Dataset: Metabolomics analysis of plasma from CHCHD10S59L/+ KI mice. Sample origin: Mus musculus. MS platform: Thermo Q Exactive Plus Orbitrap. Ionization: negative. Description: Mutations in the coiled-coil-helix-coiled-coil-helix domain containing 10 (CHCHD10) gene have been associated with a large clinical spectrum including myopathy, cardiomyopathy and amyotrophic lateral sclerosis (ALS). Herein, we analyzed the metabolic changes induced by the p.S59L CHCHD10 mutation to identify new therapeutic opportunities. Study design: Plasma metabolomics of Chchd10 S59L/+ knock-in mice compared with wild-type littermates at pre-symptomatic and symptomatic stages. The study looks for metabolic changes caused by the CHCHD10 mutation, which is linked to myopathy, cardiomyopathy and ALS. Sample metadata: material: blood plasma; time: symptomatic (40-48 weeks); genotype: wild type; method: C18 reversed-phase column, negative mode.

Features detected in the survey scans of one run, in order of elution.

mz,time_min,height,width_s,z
101.923,15.01,1.6e5,34,-
114.989,15.01,2.6e5,15,-
115.887,15.02,1.3e5,5,-
114.933,15.02,7.1e5,6,-
102.956,15.03,5.0e5,9,-
685.173,15.04,2.9e5,4,-
115.906,15.04,2.5e5,2,-
449.295,15.04,1.5e5,2,1
487.227,15.04,4.1e5,3,1
481.210,15.04,3.8e5,3,1
753.160,15.04,2.2e5,3,-
428.187,15.04,1.9e5,3,1
759.178,15.04,1.5e5,3,1
413.223,15.05,4.4e5,3,1
617.185,15.05,3.9e5,3,1
555.215,15.05,3.7e5,3,1
115.932,15.05,3.2e5,2,-
623.202,15.05,2.7e5,3,1
431.195,15.05,2.0e5,2,-
112.997,15.05,1.5e5,2,-
419.240,15.05,7.2e5,2,1
351.252,15.05,6.9e5,2,1
549.198,15.05,4.0e5,3,1
821.148,15.05,1.8e5,3,1
470.198,15.05,1.6e5,3,-
383.190,15.06,6.4e5,3,1
412.193,15.06,2.7e5,3,1
691.190,15.06,2.1e5,3,-
827.165,15.06,1.5e5,3,-
115.952,15.06,1.4e5,4,-
654.306,15.06,4.1e5,33,-
113.023,15.06,1.5e5,29,-
100.925,15.07,4.9e5,3,-
146.997,15.07,2.4e5,19,-
97.930,15.08,2.1e5,8,-
351.185,15.08,1.4e5,28,-
375.294,15.09,4.9e5,3,1
429.214,15.10,2.6e5,5,-
101.023,15.10,1.7e5,22,-
115.886,15.10,1.5e5,4,-
113.023,15.10,1.2e5,16,-
458.217,15.10,1.3e5,3,1
327.164,15.12,1.6e5,16,-
834.552,15.13,6.7e5,6,1
447.135,15.13,4.8e5,13,-
114.933,15.13,6.3e5,5,-
281.143,15.13,1.9e5,12,-
101.023,15.13,1.4e5,2,-
115.952,15.15,1.4e5,5,-
114.933,15.15,6.1e5,3,-
118.926,15.16,3.6e5,36,-
61.987,15.17,1.6e5,24,-
115.887,15.17,1.2e5,2,-
100.925,15.18,5.4e5,7,1
100.932,15.19,7.4e5,1,-
115.907,15.19,3.2e5,1,-
146.960,15.21,5.5e5,41,-
115.886,15.22,1.3e5,5,-
832.537,15.23,6.2e5,9,1
100.925,15.23,5.4e5,2,-
802.562,15.23,2.6e5,101,-
860.567,15.23,1.7e5,6,-
102.956,15.25,5.3e5,15,-
115.952,15.25,1.4e5,4,-
131.034,15.26,2.5e5,4,-
117.924,15.27,5.8e5,164,-
831.597,15.27,1.9e5,22,-
100.925,15.28,5.0e5,4,-
114.989,15.28,2.1e5,4,-
84.989,15.30,2.4e5,7,-
327.180,15.30,1.6e5,32,1
115.887,15.31,1.4e5,4,-
479.302,15.32,2.4e5,11,-
114.989,15.33,2.0e5,2,-
101.023,15.33,1.7e5,12,-
130.928,15.33,1.5e5,17,-
89.023,15.33,6.0e5,18,-
393.172,15.33,4.6e5,32,-
100.925,15.33,5.3e5,15,-
114.989,15.34,2.0e5,5,-
858.553,15.34,1.4e5,8,-
326.188,15.35,6.6e5,38,-
115.952,15.35,1.3e5,7,-
461.160,15.35,1.8e5,23,-
323.107,15.35,1.5e5,17,-
237.117,15.36,3.4e5,17,-
161.947,15.36,1.4e5,41,-
115.932,15.39,3.2e5,2,-
112.997,15.39,1.6e5,2,-
667.063,15.42,2.1e5,46,-
803.565,15.43,1.5e5,13,-
114.989,15.44,2.2e5,4,-
75.007,15.44,1.8e5,34,-
115.887,15.44,1.4e5,5,-
114.933,15.45,5.7e5,9,-
818.557,15.47,5.1e5,7,1
132.941,15.48,3.6e5,70,-
115.952,15.50,1.4e5,4,-
564.345,15.52,1.6e5,2,-
114.933,15.55,5.3e5,5,-
666.061,15.55,3.7e5,65,-
862.584,15.55,3.5e5,6,1
115.887,15.55,1.5e5,5,-
114.989,15.55,1.7e5,1,-
61.987,15.56,1.7e5,20,-
417.341,15.57,3.0e5,41,1
221.121,15.57,1.3e5,9,-
114.989,15.59,1.8e5,2,-
114.933,15.60,5.4e5,6,-
100.925,15.60,4.8e5,4,-
89.023,15.61,5.2e5,6,-
115.932,15.62,3.6e5,3,-
112.996,15.62,1.6e5,3,-
114.989,15.63,2.0e5,2,-
112.972,15.63,1.6e5,2,-
752.850,15.63,1.6e5,1,-
115.887,15.64,1.4e5,3,-
114.989,15.65,2.2e5,4,-
537.386,15.65,1.3e5,16,1
146.997,15.67,2.6e5,8,-
860.568,15.69,2.8e5,7,1
443.230,15.69,5.2e5,15,1
472.232,15.69,3.4e5,12,1
114.933,15.70,4.6e5,1,-
89.023,15.70,4.8e5,5,-
97.930,15.70,2.5e5,77,-
142.928,15.72,1.6e5,20,-
816.541,15.74,3.3e5,12,1
385.315,15.75,8.4e5,7,1
114.933,15.78,5.2e5,7,-
114.989,15.78,1.8e5,5,-
115.887,15.78,1.4e5,6,-
89.023,15.80,5.2e5,13,-
114.989,15.81,1.9e5,2,-
115.907,15.83,3.0e5,2,-
114.989,15.84,2.2e5,2,-
115.952,15.85,1.4e5,4,-
100.932,15.85,2.9e5,23,-
114.933,15.86,5.3e5,3,-
536.389,15.86,4.9e5,54,-
101.923,15.86,1.8e5,22,-
114.989,15.87,1.7e5,1,-
405.193,15.88,2.8e5,22,-
466.308,15.89,3.7e5,78,-
100.925,15.90,5.6e5,8,-
846.588,15.90,2.2e5,6,1
146.960,15.90,5.4e5,19,-
115.887,15.90,1.4e5,5,-
817.829,15.91,1.3e5,5,-
115.886,15.93,1.4e5,3,-
338.209,15.94,4.3e5,27,-
187.097,15.95,1.8e5,3,-
157.011,15.95,1.3e5,14,-
114.989,15.95,1.9e5,5,-
114.933,15.96,4.6e5,2,-
115.952,15.97,1.3e5,4,-
114.989,15.98,1.8e5,2,-
114.933,15.99,4.8e5,1,-
752.851,15.99,1.7e5,1,-
100.925,16.01,4.8e5,2,-
114.933,16.01,3.8e5,2,-
114.989,16.01,1.9e5,2,-
115.887,16.02,1.4e5,5,-
114.989,16.03,2.0e5,3,-
114.933,16.04,4.6e5,1,-
115.932,16.05,3.7e5,3,-
112.996,16.05,1.6e5,5,-
114.933,16.05,4.0e5,1,-
100.932,16.05,2.7e5,12,-
146.960,16.06,5.1e5,8,-
112.972,16.06,1.4e5,3,-
100.925,16.07,5.1e5,3,-
687.872,16.09,1.5e5,2,-
161.947,16.09,1.3e5,9,-
89.023,16.09,5.5e5,9,-
114.933,16.11,4.6e5,3,-
115.952,16.11,1.4e5,7,-
114.989,16.12,2.0e5,3,-
752.515,16.14,1.4e5,32,-
115.887,16.14,1.3e5,5,-
114.989,16.15,2.0e5,2,-
100.932,16.16,2.7e5,3,-
114.933,16.17,4.7e5,5,-
89.023,16.17,4.1e5,3,-
100.925,16.17,5.6e5,17,-
115.952,16.19,1.4e5,5,-
114.989,16.21,2.1e5,6,-
844.572,16.22,1.8e5,14,1
115.907,16.23,3.4e5,3,-
112.972,16.23,1.7e5,2,-
537.386,16.23,1.3e5,27,-
100.932,16.25,2.7e5,12,-
112.997,16.25,1.3e5,3,-
115.887,16.25,1.4e5,5,-
101.923,16.26,1.5e5,15,-
687.872,16.27,1.2e5,6,-
161.947,16.29,1.3e5,5,-
512.331,16.31,2.1e5,11,1
115.952,16.31,1.4e5,6,-
114.933,16.31,4.6e5,7,-
89.023,16.32,5.0e5,16,-
142.928,16.32,1.6e5,7,-
520.394,16.34,2.9e5,3,-
146.922,16.34,1.4e5,7,-
556.308,16.35,1.6e5,3,-
519.391,16.36,8.7e5,3,-
84.989,16.36,2.6e5,66,-
511.329,16.37,4.3e5,13,-
114.933,16.37,4.0e5,7,-
161.947,16.40,1.4e5,10,-
101.923,16.46,1.4e5,5,-
84.989,16.48,2.3e5,3,-
